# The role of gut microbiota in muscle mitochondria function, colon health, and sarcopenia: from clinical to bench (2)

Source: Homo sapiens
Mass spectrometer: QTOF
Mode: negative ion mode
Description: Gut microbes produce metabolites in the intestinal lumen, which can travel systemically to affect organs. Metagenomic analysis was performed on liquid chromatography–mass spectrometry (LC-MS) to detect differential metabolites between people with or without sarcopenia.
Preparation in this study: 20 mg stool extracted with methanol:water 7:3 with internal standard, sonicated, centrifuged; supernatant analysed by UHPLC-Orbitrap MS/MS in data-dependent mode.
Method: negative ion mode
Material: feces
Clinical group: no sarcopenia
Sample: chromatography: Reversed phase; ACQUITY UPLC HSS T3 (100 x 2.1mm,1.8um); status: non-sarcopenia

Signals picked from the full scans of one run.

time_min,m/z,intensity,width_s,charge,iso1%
5.14,387.877,3.3e2,3,-,-
5.14,285.171,2.9e2,3,-,-
5.14,517.315,3.9e2,2,-,-
5.14,390.058,3.9e2,2,-,-
5.14,197.904,3.5e2,12,-,-
5.15,287.186,4.4e2,3,-,-
5.15,317.149,4.2e2,17,-,-
5.15,464.169,3.5e2,3,-,-
5.15,220.845,3.5e2,4,-,-
5.15,399.202,2.7e2,5,-,-
5.16,628.122,6.9e2,3,-,-
5.16,626.125,6.8e2,2,-,-
5.16,579.277,5.8e2,2,-,-
5.16,563.251,5.5e2,2,-,-
5.16,675.322,4.4e2,10,-,-
5.16,590.150,4.2e2,2,-,-
5.17,299.019,5.3e2,20,-,-
5.17,514.892,3.4e2,14,-,-
5.18,179.108,6.6e2,3,-,-
5.18,407.279,5.0e2,3,-,-
5.18,256.822,2.6e2,4,-,-
5.19,219.978,1.5e3,14,-,-
5.19,311.150,6.3e2,6,-,-
5.19,178.834,5.4e2,45,-,-
5.19,315.180,5.1e2,2,-,-
5.19,447.204,3.7e2,8,-,-
5.19,391.178,3.3e2,5,-,-
5.19,345.226,2.9e2,3,-,-
5.19,154.990,1.3e3,3,-,-
5.19,143.865,7.8e2,26,-,-
5.19,403.232,3.7e2,2,-,-
5.19,619.312,3.6e2,4,-,-
5.19,705.368,3.4e2,5,-,-
5.19,173.013,3.2e2,8,-,-
5.19,156.987,3.0e2,2,-,-
5.20,657.346,7.0e2,4,-,-
5.20,351.139,4.2e2,3,-,-
5.20,369.189,3.6e2,12,-,-
5.20,193.815,3.2e2,13,-,-
5.21,271.155,1.4e3,3,-,-
5.21,141.868,1.2e3,26,-,-
5.21,393.193,1.0e3,11,-,-
5.21,429.247,4.9e2,16,-,-
5.21,78.959,4.5e2,27,-,-
5.21,824.349,4.3e2,2,-,-
5.21,173.084,3.5e2,4,-,-
5.21,198.907,2.9e2,10,-,-
5.22,371.206,3.8e2,11,-,-
5.22,375.274,3.5e2,2,-,-
5.22,217.850,3.2e2,7,-,-
5.23,273.170,8.1e2,4,-,-
5.23,579.186,5.0e2,4,-,-
5.23,355.175,4.6e2,16,-,-
5.23,595.260,3.5e2,8,-,-
5.23,201.025,3.4e2,11,-,-
5.24,220.846,4.0e2,17,-,-
5.24,570.289,7.7e2,4,-,-
5.24,243.899,3.4e2,10,-,-
5.25,593.249,1.5e3,5,1,35
5.25,192.958,5.8e2,13,-,-
5.25,223.840,4.9e2,41,-,-
5.25,659.327,4.8e2,18,-,-
5.25,321.206,3.3e2,2,-,-
5.25,201.113,3.3e2,8,-,-
5.25,397.222,2.9e2,4,-,-
5.26,509.310,1.6e3,3,1,26
5.26,572.305,6.6e2,2,1,46
5.26,431.180,5.3e2,7,-,-
5.26,545.283,5.1e2,4,-,-
5.26,195.933,5.0e2,12,-,-
5.26,507.295,3.6e2,3,-,-
5.26,297.170,3.2e2,2,-,-
5.27,605.295,8.6e2,6,1,42
5.27,405.263,5.0e2,3,-,-
5.27,403.233,3.5e2,4,-,-
5.27,981.015,3.2e2,36,-,-
5.27,113.989,3.1e2,11,-,-
5.28,381.227,1.5e3,3,-,-
5.28,168.030,7.9e2,9,-,-
5.28,668.290,3.7e2,2,-,-
5.29,385.184,8.9e2,5,-,-
5.29,257.139,5.7e2,4,-,-
5.29,1036.992,4.2e2,32,-,-
5.29,307.072,1.1e3,4,-,-
5.29,393.068,6.3e2,2,-,-
5.29,370.067,4.8e2,3,-,-
5.29,141.017,3.9e2,12,-,-
5.29,291.170,3.1e2,2,-,-
5.29,381.193,3.0e2,8,-,-
5.30,373.186,1.6e3,4,1,26
5.30,127.077,1.0e3,3,-,-
5.30,395.205,5.3e2,21,-,-
5.30,129.092,3.7e2,9,-,-
5.31,197.079,9.7e2,2,-,-
5.31,492.296,5.8e2,4,-,-
5.31,461.216,4.2e2,2,-,-
5.31,203.832,4.1e2,25,-,-
5.31,199.134,3.3e2,7,-,-
5.31,674.328,2.9e2,2,-,-
5.31,393.227,2.7e2,4,-,-
